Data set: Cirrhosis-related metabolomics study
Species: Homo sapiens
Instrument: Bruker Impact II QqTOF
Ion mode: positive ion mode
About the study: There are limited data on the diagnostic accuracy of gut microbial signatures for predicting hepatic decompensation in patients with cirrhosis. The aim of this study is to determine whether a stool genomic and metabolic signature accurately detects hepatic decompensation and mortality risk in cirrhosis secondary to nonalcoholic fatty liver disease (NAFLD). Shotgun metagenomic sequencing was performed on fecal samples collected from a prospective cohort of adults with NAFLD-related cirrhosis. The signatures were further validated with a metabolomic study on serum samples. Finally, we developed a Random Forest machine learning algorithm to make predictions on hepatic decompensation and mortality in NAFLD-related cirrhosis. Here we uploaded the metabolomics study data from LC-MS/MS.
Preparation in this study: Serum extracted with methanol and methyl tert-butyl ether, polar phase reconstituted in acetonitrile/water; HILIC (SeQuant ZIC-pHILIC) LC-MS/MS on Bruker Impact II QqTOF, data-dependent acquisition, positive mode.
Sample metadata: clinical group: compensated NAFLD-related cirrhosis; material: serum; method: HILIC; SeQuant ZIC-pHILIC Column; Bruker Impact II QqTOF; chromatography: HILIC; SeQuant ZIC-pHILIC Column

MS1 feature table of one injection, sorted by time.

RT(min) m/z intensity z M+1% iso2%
7.01 114.055 7.4e2 - - -
7.01 594.360 7.2e2 - - -
7.01 144.100 7.1e2 - - -
7.01 960.626 6.6e2 - - -
7.01 707.428 5.3e2 - - -
7.06 641.365 8.8e2 - - -
7.06 424.219 7.6e2 - - -
7.06 483.325 7.6e2 - - -
7.10 547.291 1.3e3 - - -
7.14 499.314 1.2e3 - - -
7.14 192.101 8.6e2 - - -
7.14 520.289 8.0e2 - - -
7.14 705.580 6.9e2 - - -
7.14 686.384 6.6e2 - - -
7.15 469.268 1.3e3 - - -
7.15 115.050 1.1e3 - - -
7.19 519.284 1.9e3 - - -
7.20 137.027 7.3e2 - - -
7.20 742.477 7.0e2 - - -
7.25 188.069 2.0e3 - - -
7.25 444.209 6.2e2 - - -
7.25 904.572 4.5e2 - - -
7.30 181.071 2.0e3 - - -
7.30 199.082 1.8e3 - - -
7.30 154.015 9.7e2 - - -
7.35 160.132 8.8e2 - - -
7.35 125.070 7.9e2 - - -
7.35 460.251 6.7e2 - - -
7.39 907.585 9.4e2 - - -
7.39 481.348 6.8e2 - - -
7.44 455.294 1.0e3 - - -
7.44 144.101 9.1e2 - - -
7.44 231.099 7.4e2 - - -
7.49 118.050 8.7e2 - - -
7.49 228.193 6.9e2 - - -
7.49 116.070 6.4e2 - - -
7.49 469.318 5.7e2 - - -
7.49 500.280 5.7e2 - - -
7.52 783.578 8.8e2 - - -
7.52 477.282 6.9e2 - - -
7.52 426.263 6.7e2 - - -
7.57 833.526 6.4e2 2 98 -
7.57 496.245 5.5e2 - - -
7.57 804.512 5.3e2 - - -
7.57 806.568 5.1e2 - - -
7.57 715.453 5.0e2 - - -
7.57 778.493 4.8e2 - - -
7.61 142.086 2.2e3 - - -
7.61 258.110 9.7e2 - - -
7.61 421.273 8.3e2 - - -
7.61 439.285 6.4e2 - - -
7.61 311.201 6.3e2 - - -
7.61 777.698 6.2e2 - - -
7.61 705.588 5.6e2 - - -
7.61 315.234 5.3e2 - - -
7.61 506.363 5.1e2 - - -
7.66 228.196 9.5e2 - - -
7.66 281.075 9.0e2 - - -
7.66 190.081 8.6e2 - - -
7.66 810.600 6.6e2 1 71 -
7.66 244.134 6.1e2 - - -
7.66 689.561 5.7e2 - - -
7.66 808.579 5.2e2 - - -
7.70 540.294 2.2e3 1 24 -
7.70 219.098 1.2e3 - - -
7.70 564.292 1.2e3 1 45 -
7.70 566.309 9.0e2 - - -
7.70 519.328 5.5e2 - - -
7.70 663.408 4.4e2 - - -
7.76 147.075 1.7e3 - - -
7.76 112.039 1.4e3 - - -
7.76 148.060 1.1e3 - - -
7.76 761.588 1.0e3 - - -
7.76 511.393 8.8e2 - - -
7.76 455.299 8.7e2 - - -
7.76 183.050 5.5e2 - - -
7.76 144.982 4.6e2 - - -
7.76 102.055 4.0e2 - - -
7.80 129.065 1.4e3 - - -
7.80 120.080 7.4e2 - - -
7.80 131.118 6.7e2 - - -
7.80 337.275 6.4e2 - - -
7.80 680.482 5.3e2 - - -
7.84 246.206 1.9e3 - - -
7.84 153.021 8.7e2 - - -
7.84 413.143 7.1e2 - - -
7.89 172.096 2.5e3 - - -
7.89 456.309 1.1e3 - - -
7.94 282.101 1.3e3 - - -
7.94 201.112 9.7e2 - - -
7.99 855.337 2.0e3 1 43 -
7.99 729.593 7.8e2 - - -
7.99 418.242 6.3e2 - - -
8.04 597.314 2.7e3 - - -
8.04 623.328 1.7e3 - - -
8.04 645.318 1.3e3 - - -
8.09 159.075 7.8e2 - - -
8.09 141.065 7.8e2 - - -
8.14 140.068 1.5e3 - - -
8.14 219.123 7.3e2 - - -
8.19 169.060 2.6e3 - - -
8.19 176.138 2.0e3 - - -
8.19 204.086 1.9e3 - - -
8.19 132.101 1.8e3 - - -
8.19 165.075 1.3e3 - - -
8.19 222.096 1.2e3 - - -
8.19 129.054 8.4e2 - - -
8.23 617.308 2.6e3 1 39 -
8.23 734.389 1.3e3 - - -
8.23 118.048 9.1e2 - - -
8.27 209.055 2.5e3 - - -
8.27 155.044 1.5e3 - - -
8.27 633.304 5.6e2 - - -
8.32 603.291 2.3e3 1 40 -
8.32 163.059 6.7e2 - - -
8.32 191.056 3.6e2 - - -
8.37 241.082 1.5e3 - - -
8.37 317.208 9.5e2 - - -
8.37 783.579 6.6e2 - - -
8.37 753.442 6.0e2 - - -
8.42 527.380 4.8e2 - - -
8.45 145.031 2.2e3 - - -
8.45 125.070 7.3e2 - - -
8.45 132.065 5.7e2 - - -
8.54 261.145 2.7e3 - - -
8.54 303.192 2.4e3 - - -
8.54 105.030 8.8e2 - - -
8.55 295.127 9.4e2 - - -
8.55 100.039 7.1e2 - - -
8.60 160.095 1.5e3 - - -
8.60 228.195 6.4e2 - - -
8.64 290.087 1.1e3 - - -
8.64 281.113 1.1e3 - - -
8.64 183.099 6.4e2 - - -
8.64 337.274 6.4e2 - - -
8.69 148.096 2.2e3 - - -
8.69 135.064 1.5e3 - - -
8.69 114.127 9.1e2 - - -
8.69 158.117 7.7e2 - - -
8.70 347.125 8.9e2 - - -
8.70 131.117 6.7e2 - - -
8.70 117.055 5.9e2 - - -
8.70 421.271 4.0e2 - - -
8.74 88.022 1.6e3 - - -
8.74 88.040 7.5e2 - - -
8.75 146.081 1.8e3 - - -
8.75 152.069 1.7e3 - - -
8.75 160.132 1.3e3 - - -
8.75 201.111 9.4e2 - - -
8.75 311.201 7.7e2 - - -
8.80 315.232 6.4e2 - - -
8.89 166.067 2.2e3 - - -
8.89 148.075 2.1e3 - - -
8.89 602.344 1.7e3 - - -
8.89 146.118 1.4e3 - - -
8.89 100.112 8.3e2 - - -
8.89 280.139 7.2e2 - - -
8.94 244.093 9.1e2 - - -
8.94 222.095 7.7e2 - - -
8.94 338.133 7.0e2 - - -
8.99 359.157 1.1e3 - - -
8.99 606.288 8.6e2 - - -
9.04 552.329 2.5e3 - - -
9.04 574.316 1.7e3 - - -
9.04 707.430 1.4e3 - - -
9.09 729.590 1.0e3 - - -
9.14 155.009 1.4e3 - - -
9.14 200.128 1.2e3 - - -
9.19 74.024 2.4e3 - - -
9.19 221.091 6.9e2 - - -
9.24 386.205 2.2e3 - - -
9.24 675.544 1.8e3 1 54 -
9.24 568.357 1.6e3 - - -
9.24 523.357 1.6e3 - - -
9.24 87.027 1.2e3 - - -
9.24 124.041 1.1e3 - - -
9.24 128.070 4.6e2 - - -
9.29 566.346 2.8e3 1 35 -
9.29 518.172 2.2e3 - - -
9.29 788.604 1.6e3 - - -
9.29 590.347 1.5e3 - - -
9.29 341.175 1.3e3 - - -
9.29 263.196 1.1e3 - - -
9.29 811.607 1.1e3 - - -
9.29 689.559 9.1e2 - - -
9.29 829.876 7.9e2 2 74 -
9.29 181.070 7.4e2 - - -
9.29 806.571 7.3e2 - - -
9.29 813.617 6.9e2 - - -
9.29 807.568 6.7e2 - - -
9.34 94.066 1.6e3 - - -
9.34 133.060 1.2e3 - - -
9.34 731.605 1.1e3 - - -
9.34 808.586 9.8e2 - - -
9.34 154.083 8.0e2 - - -
9.34 577.205 7.8e2 - - -
9.34 296.116 4.8e2 - - -
9.39 114.054 2.4e3 - - -
9.39 225.091 2.4e3 - - -
9.39 228.195 7.6e2 - - -
9.39 592.359 5.9e2 - - -
9.44 810.599 2.0e3 - - -
9.44 276.145 1.8e3 - - -
9.44 729.593 1.6e3 1 54 -
9.44 400.343 1.6e3 - - -
9.44 812.617 1.4e3 - - -
9.44 426.359 1.4e3 - - -
9.44 173.128 1.2e3 - - -
9.44 424.343 1.0e3 - - -
9.44 811.667 7.6e2 - - -
9.44 734.571 7.0e2 - - -
9.44 813.684 6.1e2 - - -
9.44 756.554 5.1e2 - - -
9.49 690.560 5.0e2 - - -
9.59 143.117 1.7e3 - - -
9.64 86.061 9.6e2 - - -
9.64 411.253 6.6e2 - - -
9.64 459.251 4.8e2 - - -
9.68 452.278 9.4e2 - - -
9.68 428.277 7.9e2 - - -
9.73 148.112 5.1e2 - - -
9.73 141.090 4.8e2 - - -
9.77 88.040 1.4e3 - - -
9.82 126.102 2.6e3 - - -
9.82 75.027 1.8e3 - - -
9.82 168.048 1.8e3 - - -
9.82 97.029 1.4e3 - - -
9.87 300.277 6.3e2 - - -
9.92 213.112 2.6e3 - - -
9.92 141.039 1.3e3 - - -
10.02 259.091 8.0e2 - - -
10.07 234.078 1.6e3 - - -
10.07 157.168 1.2e3 - - -
10.07 131.117 9.9e2 - - -
10.07 190.118 9.9e2 - - -
10.12 173.079 1.2e3 - - -
10.17 155.069 9.5e2 - - -
10.22 129.054 1.1e3 - - -
10.27 93.066 1.9e3 - - -
10.27 606.563 1.1e3 - - -
10.27 764.073 7.8e2 - - -
10.27 391.054 5.7e2 - - -
10.32 446.054 2.8e3 - - -
10.32 738.572 2.6e3 1 75 109
10.32 790.574 2.2e3 - - -
10.32 444.057 2.1e3 - - -
10.32 821.069 2.0e3 1 60 -
10.32 338.052 1.9e3 - - -
10.32 707.077 1.8e3 - - -
10.32 666.056 1.8e3 - - -
10.32 151.070 1.8e3 - - -
10.32 820.070 1.8e3 - - -
10.32 819.072 1.8e3 - - -
10.32 737.574 1.6e3 - - -
10.32 767.068 1.6e3 1 78 66
10.32 503.051 1.5e3 - - -
10.32 448.052 1.5e3 - - -
10.32 550.062 1.5e3 - - -
10.32 447.053 1.5e3 - - -
10.32 315.233 1.5e3 - - -
10.32 766.067 1.5e3 - - -
10.32 181.036 1.5e3 - - -
10.32 721.057 1.5e3 - - -
10.32 101.023 1.5e3 - - -
10.32 909.408 1.4e3 - - -
10.32 874.073 1.4e3 1 82 62
10.32 445.057 1.4e3 - - -
10.32 908.743 1.3e3 - - -
10.32 495.064 1.3e3 - - -
10.32 742.565 1.3e3 - - -
10.32 730.735 1.2e3 - - -
10.32 789.571 1.2e3 - - -
10.32 119.034 1.2e3 - - -
10.32 282.101 1.2e3 - - -
10.32 872.075 1.2e3 - - -
10.32 818.071 1.2e3 - - -
10.32 607.562 1.1e3 - - -
10.32 910.076 1.1e3 - - -
10.32 765.073 1.1e3 - - -
10.32 654.074 1.1e3 - - -
10.32 736.572 1.0e3 - - -
10.32 336.054 9.9e2 - - -
10.32 147.022 8.5e2 - - -
10.32 911.409 8.1e2 - - -
10.32 793.069 5.7e2 - - -
10.32 763.076 4.4e2 - - -
10.32 712.564 4.1e2 - - -
10.37 167.069 2.6e3 - - -
10.37 137.070 2.2e3 - - -
10.37 611.055 2.1e3 - - -
10.37 311.201 1.9e3 - - -
10.37 148.003 1.5e3 - - -
10.37 340.049 1.4e3 - - -
10.37 601.069 1.2e3 - - -
10.37 605.563 9.8e2 - - -
10.37 277.146 6.6e2 - - -
10.37 713.560 6.4e2 - - -
10.37 580.559 6.4e2 - - -
10.37 817.072 5.6e2 - - -
10.37 393.053 5.3e2 - - -
10.42 88.087 1.1e3 - - -
10.42 70.066 9.6e2 - - -
10.42 164.090 8.1e2 - - -
10.42 112.087 8.0e2 - - -
10.42 505.050 6.0e2 - - -
10.47 106.087 1.0e3 - - -
10.52 155.041 1.2e3 - - -
10.52 758.558 6.3e2 - - -
10.52 190.071 5.8e2 - - -
10.52 175.069 4.9e2 - - -
10.57 162.075 2.2e3 - - -
10.57 85.029 8.6e2 - - -
10.62 292.103 2.2e3 - - -
10.62 295.113 1.9e3 1 32 -
10.62 278.123 9.0e2 - - -
10.65 270.149 5.5e2 - - -
10.68 223.091 2.2e3 - - -
10.68 311.202 6.8e2 - - -
10.68 294.102 4.6e2 - - -
10.73 288.076 1.9e3 - - -
10.73 205.080 1.2e3 - - -
10.80 74.024 2.0e3 - - -
10.80 178.008 9.0e2 - - -
10.80 263.084 7.4e2 - - -
10.84 312.111 7.4e2 - - -
10.84 191.065 2.2e3 - - -
10.89 187.072 7.6e2 - - -
10.91 213.048 7.5e2 - - -
10.91 435.252 5.3e2 - - -
10.91 188.176 4.9e2 - - -
10.95 310.129 7.8e2 - - -
10.96 309.129 9.4e2 - - -
10.96 157.169 6.1e2 - - -
10.98 141.039 8.4e2 - - -
10.99 274.090 1.3e3 - - -
11.00 302.122 5.6e2 - - -
11.00 393.241 4.4e2 - - -
11.01 428.277 4.3e2 - - -
11.02 344.133 1.2e3 - - -
11.02 201.096 5.8e2 - - -
11.04 159.049 1.5e3 - - -
11.04 221.085 7.7e2 - - -
11.04 203.075 7.7e2 - - -
11.04 282.119 5.1e2 - - -
11.07 177.006 9.7e2 - - -
11.07 161.065 6.6e2 - - -
11.07 235.049 5.4e2 - - -
11.07 219.054 5.1e2 - - -
11.07 496.341 5.0e2 - - -
11.08 175.027 1.3e3 - - -
11.08 119.089 4.7e2 - - -
11.11 367.147 7.3e2 - - -
11.11 158.013 7.1e2 - - -
11.11 247.211 4.1e2 - - -
11.13 171.095 4.4e2 - - -
11.14 157.016 1.7e3 - - -
11.14 116.986 1.1e3 - - -
11.14 262.037 9.2e2 - - -
11.17 220.081 5.6e2 - - -
11.17 84.045 5.3e2 - - -
11.18 158.995 1.2e3 - - -
11.18 140.001 8.0e2 - - -
11.20 200.022 5.2e2 - - -
11.20 201.061 4.9e2 - - -
11.20 195.017 3.7e2 - - -
11.22 83.022 6.1e2 - - -
11.26 428.277 4.1e2 - - -
11.28 221.086 5.9e2 - - -
11.28 217.038 1.1e3 - - -
11.28 219.052 5.0e2 - - -
11.30 235.047 6.5e2 - - -
11.30 262.127 5.4e2 - - -
11.35 128.069 6.0e2 - - -
11.35 311.201 5.2e2 - - -
11.37 220.082 5.8e2 - - -
11.37 120.065 5.1e2 - - -
11.37 212.094 4.5e2 - - -
11.38 428.276 5.2e2 - - -
11.39 328.140 5.6e2 - - -
11.39 158.012 4.3e2 - - -
11.40 344.137 5.1e2 - - -
11.48 496.344 4.9e2 - - -
11.52 149.055 3.9e2 - - -
11.55 228.195 4.1e2 - - -
11.55 496.337 5.0e2 - - -
11.58 86.097 5.6e2 - - -
11.58 280.139 4.8e2 - - -
11.60 102.055 7.7e2 - - -
11.60 228.195 4.1e2 - - -
11.66 435.250 5.0e2 - - -
11.70 116.986 5.1e2 - - -
11.71 263.088 5.1e2 - - -
11.71 95.061 5.0e2 - - -
11.73 124.086 5.9e2 - - -
11.75 102.129 5.9e2 - - -
11.80 311.148 8.2e2 - - -
11.81 315.231 7.3e2 - - -
11.81 217.038 4.6e2 - - -
11.82 86.097 6.0e2 - - -
11.86 111.074 6.2e2 - - -
